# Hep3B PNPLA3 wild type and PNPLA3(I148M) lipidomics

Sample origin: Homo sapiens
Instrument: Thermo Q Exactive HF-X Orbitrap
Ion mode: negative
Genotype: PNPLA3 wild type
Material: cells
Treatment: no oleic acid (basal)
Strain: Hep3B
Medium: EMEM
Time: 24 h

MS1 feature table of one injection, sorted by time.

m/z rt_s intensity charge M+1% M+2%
890.5168 545 1.4e5 1 55 -
771.5779 545 9.4e4 - - -
767.4871 545 8.0e4 - - -
383.3533 545 5.9e4 - - -
958.5039 545 5.1e4 - - -
823.5788 545 4.5e4 - - -
691.5560 545 4.2e4 - - -
920.4431 547 6.6e4 - - -
988.4311 547 5.7e4 - - -
756.4829 547 4.4e4 - - -
1151.7055 548 3.2e5 1 56 20
701.5842 548 3.2e5 - - -
1399.9940 548 5.6e4 - - -
728.1930 548 5.0e4 - - -
858.4732 549 1.8e5 1 49 -
926.4602 549 9.6e4 - - -
1423.0474 549 9.4e4 1 86 -
684.4608 549 4.7e4 - - -
950.5160 549 4.6e4 - - -
718.4673 549 4.6e4 - - -
792.5392 550 8.0e4 - - -
875.5079 550 7.0e4 - - -
311.2226 550 6.0e4 - - -
239.0922 550 5.0e4 - - -
722.8532 550 4.7e4 - - -
387.1026 550 4.6e4 - - -
749.5504 550 4.5e4 - - -
749.5981 551 1.8e5 - - -
852.4561 551 7.4e4 - - -
784.5183 551 6.2e4 - - -
728.6033 551 5.6e4 - - -
855.5042 551 4.5e4 - - -
739.4888 552 5.1e4 - - -
769.5046 553 1.8e5 - - -
702.5874 553 1.5e5 - - -
802.4643 553 1.3e5 1 55 -
716.5319 553 1.3e5 1 50 -
634.4453 554 1.8e5 - - -
750.6053 554 1.0e5 - - -
844.5707 554 7.2e4 - - -
830.5944 554 6.3e4 - - -
236.1050 554 5.8e4 - - -
685.5602 554 4.7e4 - - -
795.5877 554 2.2e5 - - -
868.5710 554 1.4e5 - - -
657.4984 554 1.2e5 - - -
804.5192 555 1.8e5 - - -
248.9525 555 5.5e4 - - -
635.4490 556 8.8e4 - - -
788.5251 556 8.0e4 - - -
211.0971 556 5.1e4 - - -
952.4762 557 8.0e4 - - -
430.0692 557 4.4e4 - - -
1054.6528 558 2.3e5 1 57 -
678.4714 558 1.2e5 1 39 -
869.5725 558 8.3e4 - - -
590.4192 558 6.1e4 - - -
738.4843 558 5.2e4 - - -
775.6180 558 5.1e4 - - -
356.1439 558 4.7e4 - - -
743.6337 558 4.0e4 - - -
916.5318 559 1.3e5 - - -
1020.4643 559 4.8e4 - - -
742.5818 560 5.6e4 - - -
770.5749 561 3.6e5 - - -
831.5035 561 2.7e5 1 41 -
851.5538 561 1.2e5 - - -
756.4823 561 1.1e5 - - -
1241.7358 561 7.2e4 - - -
248.9676 561 6.8e4 - - -
1452.0263 561 6.6e4 - - -
682.6184 561 5.2e4 - - -
953.4804 561 5.0e4 - - -
711.4811 561 5.0e4 - - -
1011.4785 562 8.7e4 - - -
878.4717 562 8.6e4 - - -
203.0597 562 6.0e4 - - -
227.0921 562 5.4e4 - - -
828.4799 563 3.5e5 1 46 -
797.5346 563 2.7e5 - - -
1287.7430 563 2.0e5 1 98 -
1017.4927 563 1.5e5 1 59 -
1465.0097 563 1.0e5 - - -
730.4667 563 9.3e4 - - -
860.5915 563 9.0e4 - - -
805.5237 563 8.8e4 - - -
829.5920 563 8.8e4 - - -
312.1719 563 6.2e4 - - -
752.5266 563 5.9e4 - - -
297.1620 563 5.3e4 - - -
221.1544 563 5.3e4 - - -
817.5041 563 2.4e5 - - -
810.5059 563 1.4e5 1 64 -
1585.0318 563 9.9e4 1 80 -
786.5304 563 9.5e4 - - -
344.9790 563 6.8e4 - - -
791.6123 563 6.7e4 - - -
748.8853 563 5.5e4 - - -
212.9104 563 5.5e4 - - -
595.3257 563 5.4e4 - - -
